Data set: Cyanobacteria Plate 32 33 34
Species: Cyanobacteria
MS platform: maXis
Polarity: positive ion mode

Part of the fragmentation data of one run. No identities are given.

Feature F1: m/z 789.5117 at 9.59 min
216.1410 100
789.5117 55
497.3083 12
217.1437 8
313.2715 6
709.2741 3
161.1313 3
160.0769 3
239.2393 3
311.2570 3

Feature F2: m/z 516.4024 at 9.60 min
516.4002 100
242.2114 67
264.1926 17
207.1749 16
183.1748 16
243.2132 14
165.1616 10
95.0851 10
224.2002 9
109.0984 8

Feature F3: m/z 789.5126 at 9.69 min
789.5107 100
787.4954 37
497.3090 31
313.2719 19
216.1396 12
498.3105 10
313.1775 8
531.2512 7
588.4743 7
533.2699 7

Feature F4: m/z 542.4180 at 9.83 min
542.4178 100
242.2114 24
264.1924 13
189.1647 6
224.2048 5
105.0698 5
540.4084 4
183.1737 4
243.2178 3
121.0993 2

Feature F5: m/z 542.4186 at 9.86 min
542.4193 100
264.1938 16
242.2119 7
265.1974 4
224.1998 2
183.1764 1
243.2140 1
189.1642 1
266.2043 1

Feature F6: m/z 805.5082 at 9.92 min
413.2657 100
414.2696 28
805.5088 24
313.2719 11
497.3077 9
415.2697 6
639.3688 5
569.3251 4
679.4008 4
301.1399 4

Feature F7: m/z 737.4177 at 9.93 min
737.4167 100
461.2061 34
389.2186 25
575.4596 22
313.2736 16
417.2222 16
245.1899 13
399.2118 12
375.2028 9
418.2232 9

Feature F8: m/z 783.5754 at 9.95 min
393.2986 100
413.2671 40
394.3019 25
414.2700 11
313.2747 9
781.4426 4
395.3018 4
587.4683 4
301.1411 3
223.9975 3

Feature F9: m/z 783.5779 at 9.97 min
393.3010 100
413.2688 77
394.3024 35
414.2712 20
301.1418 8
395.3043 5
415.2731 3
281.1730 2

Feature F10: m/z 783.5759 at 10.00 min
393.2986 100
413.2669 45
394.3009 20
414.2698 10
301.1414 5
395.3019 3
313.2728 3

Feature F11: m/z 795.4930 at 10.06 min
793.4863 100
149.0234 72
391.2842 47
795.4930 28
167.0337 28
393.2985 22
491.2601 21
313.2724 21
791.5315 17
517.2769 12

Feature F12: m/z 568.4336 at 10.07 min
568.4337 100
264.1951 20
265.1974 17
468.2010 7
566.4334 6
541.2341 6
314.2744 5
